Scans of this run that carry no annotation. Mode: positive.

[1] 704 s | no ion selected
strong (>30%): 454.40 455.00 481.00

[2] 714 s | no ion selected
strong (>30%): 523.30 1029.30

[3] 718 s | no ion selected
strong (>30%): 855.40

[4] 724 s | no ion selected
strong (>30%): 485.80 670.10

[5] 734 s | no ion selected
strong (>30%): 454.10 472.30 486.20

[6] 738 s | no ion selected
strong (>30%): 1095.40

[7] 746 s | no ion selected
strong (>30%): 722.30

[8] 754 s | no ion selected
strong (>30%): 486.00

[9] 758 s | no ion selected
strong (>30%): 903.60

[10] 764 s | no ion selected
strong (>30%): 453.90 454.40 536.00

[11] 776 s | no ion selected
strong (>30%): 716.50

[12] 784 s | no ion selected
strong (>30%): 453.60 454.20 486.00 495.10

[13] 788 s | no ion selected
strong (>30%): 462.00

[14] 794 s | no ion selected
strong (>30%): 454.10 487.20 593.40

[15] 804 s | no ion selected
strong (>30%): 486.00 495.30

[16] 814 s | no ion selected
strong (>30%): 486.10 486.40

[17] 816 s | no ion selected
strong (>30%): 420.40 634.20

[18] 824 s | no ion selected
strong (>30%): 485.50 486.50

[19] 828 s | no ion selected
strong (>30%): 407.40

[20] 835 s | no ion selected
strong (>30%): 454.90 471.00 472.50

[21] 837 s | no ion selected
strong (>30%): 783.10

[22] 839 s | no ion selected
strong (>30%): 630.80

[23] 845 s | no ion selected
strong (>30%): 453.55 473.10 495.00

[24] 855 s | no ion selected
strong (>30%): 454.10 471.40 486.00 494.80

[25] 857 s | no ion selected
strong (>30%): 614.60

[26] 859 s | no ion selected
strong (>30%): 672.70

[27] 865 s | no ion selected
strong (>30%): 499.30

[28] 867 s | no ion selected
strong (>30%): 579.60

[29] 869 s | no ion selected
strong (>30%): 464.80 467.40

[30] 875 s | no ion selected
strong (>30%): 454.40

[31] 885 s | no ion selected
strong (>30%): 454.00 515.40

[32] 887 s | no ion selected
strong (>30%): 633.40 833.60

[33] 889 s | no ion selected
strong (>30%): 464.80 731.90

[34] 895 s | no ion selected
strong (>30%): 453.70 454.10 471.30

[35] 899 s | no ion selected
strong (>30%): 483.60

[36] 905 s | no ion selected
strong (>30%): 453.90 487.30

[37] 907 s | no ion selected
strong (>30%): 517.70 842.40

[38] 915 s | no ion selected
strong (>30%): 494.50

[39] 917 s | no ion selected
strong (>30%): 533.50 762.30

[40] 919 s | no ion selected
strong (>30%): 428.60 477.20

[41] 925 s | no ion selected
strong (>30%): 404.40 409.80 454.00 486.00 486.40 495.00

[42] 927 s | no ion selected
strong (>30%): 410.30

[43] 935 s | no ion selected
strong (>30%): 440.20 453.90 454.10 517.60

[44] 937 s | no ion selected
strong (>30%): 412.80

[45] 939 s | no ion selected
strong (>30%): 422.80 1027.30

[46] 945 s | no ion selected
strong (>30%): 455.00 455.60 457.80 504.00 625.10

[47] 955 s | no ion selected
strong (>30%): 414.30 454.10 454.40

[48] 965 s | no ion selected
strong (>30%): 426.10 441.20 453.80 495.20

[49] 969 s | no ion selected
strong (>30%): 677.10

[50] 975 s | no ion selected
strong (>30%): 439.80 486.40 494.90 519.20

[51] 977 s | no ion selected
strong (>30%): 413.30 627.20

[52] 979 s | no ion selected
strong (>30%): 562.70

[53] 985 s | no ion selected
strong (>30%): 454.10 455.20 485.80 693.60

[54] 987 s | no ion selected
strong (>30%): 758.00

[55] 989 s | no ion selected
strong (>30%): 607.10

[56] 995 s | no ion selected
strong (>30%): 454.00 472.00 485.80 494.80 789.50

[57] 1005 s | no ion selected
strong (>30%): 453.90 472.00 738.70

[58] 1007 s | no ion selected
strong (>30%): 468.70

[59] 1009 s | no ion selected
strong (>30%): 830.50

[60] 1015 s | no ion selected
strong (>30%): 485.80 489.80 503.10

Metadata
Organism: Mus musculus
Acquired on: ABI Sciex 4000 QTrap
Preparation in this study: Bligh and Dyer lipid extraction from 50 µg cell protein with PC and PE internal standards; reversed-phase C18 ( Acquity BEH) LC on ABI Sciex 4000 QTrap with neutral loss, precursor ion scan and MRM.
Sample: method: reversed phase, PE detection; material: cultured mouse embryonic fibroblasts; chromatography: Reversed phase; Aquity BEH C18 (150 × 1.0 mm, 1.7 μm)
Data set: Lipidomics study of the cells defective in peroxisome division
